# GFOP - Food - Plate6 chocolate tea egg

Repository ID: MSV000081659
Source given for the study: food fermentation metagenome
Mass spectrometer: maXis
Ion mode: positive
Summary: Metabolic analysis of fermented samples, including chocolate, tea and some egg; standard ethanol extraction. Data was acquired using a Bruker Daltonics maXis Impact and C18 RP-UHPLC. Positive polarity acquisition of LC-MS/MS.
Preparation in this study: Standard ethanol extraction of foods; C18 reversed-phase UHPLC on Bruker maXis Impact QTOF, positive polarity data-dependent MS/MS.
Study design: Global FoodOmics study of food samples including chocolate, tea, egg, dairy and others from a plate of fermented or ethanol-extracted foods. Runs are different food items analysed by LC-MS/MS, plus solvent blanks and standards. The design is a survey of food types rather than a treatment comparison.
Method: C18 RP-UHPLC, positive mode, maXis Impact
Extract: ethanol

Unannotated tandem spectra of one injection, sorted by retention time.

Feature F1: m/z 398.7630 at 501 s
86.0977 7
125.0017 12
163.0158 14
181.0296 7
184.0777 11
313.2052 8
319.1939 21
320.2003 6
331.2140 8
332.2204 6
337.2050 100
338.2096 31
355.2160 7
356.2186 5

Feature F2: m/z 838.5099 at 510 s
86.0989 8
121.1021 5
146.9814 35
184.0750 21
263.2386 5
478.3278 6
502.3274 7
575.5043 63
576.5085 28
577.5067 7
597.4813 25
598.4706 8
721.4730 33
722.4767 15
723.4788 5
780.5494 100
781.5515 41
782.5655 18
838.5057 10

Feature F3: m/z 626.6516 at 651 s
190.9002 6
478.9895 5
539.9983 5
541.0100 22
542.0142 5
559.0273 5
622.0193 5
622.9325 5
623.0316 100
624.0394 58
625.0325 8

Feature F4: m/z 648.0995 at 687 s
80.9502 9
452.2894 7
496.3374 7
648.1004 100

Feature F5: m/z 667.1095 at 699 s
135.0056 7
216.9217 7
651.4382 8
651.7702 17
652.0991 8
667.1038 100

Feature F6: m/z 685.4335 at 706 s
683.4496 4
685.4357 100

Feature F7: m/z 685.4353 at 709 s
685.3147 2
685.4344 100

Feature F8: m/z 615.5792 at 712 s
615.5818 100

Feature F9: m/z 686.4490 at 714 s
135.0047 3
423.2761 3
452.2872 4
510.3238 4
670.7813 3
683.4304 7
686.4501 100

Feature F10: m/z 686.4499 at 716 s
417.2467 4
423.2645 5
670.7886 6
684.4592 6
686.4499 100

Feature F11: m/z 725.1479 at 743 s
649.4197 7
685.4478 11
686.4479 10
709.4741 6
709.8184 7
710.1080 6
725.1429 100

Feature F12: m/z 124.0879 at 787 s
83.0632 24
84.0634 6
107.0632 7
124.0879 100
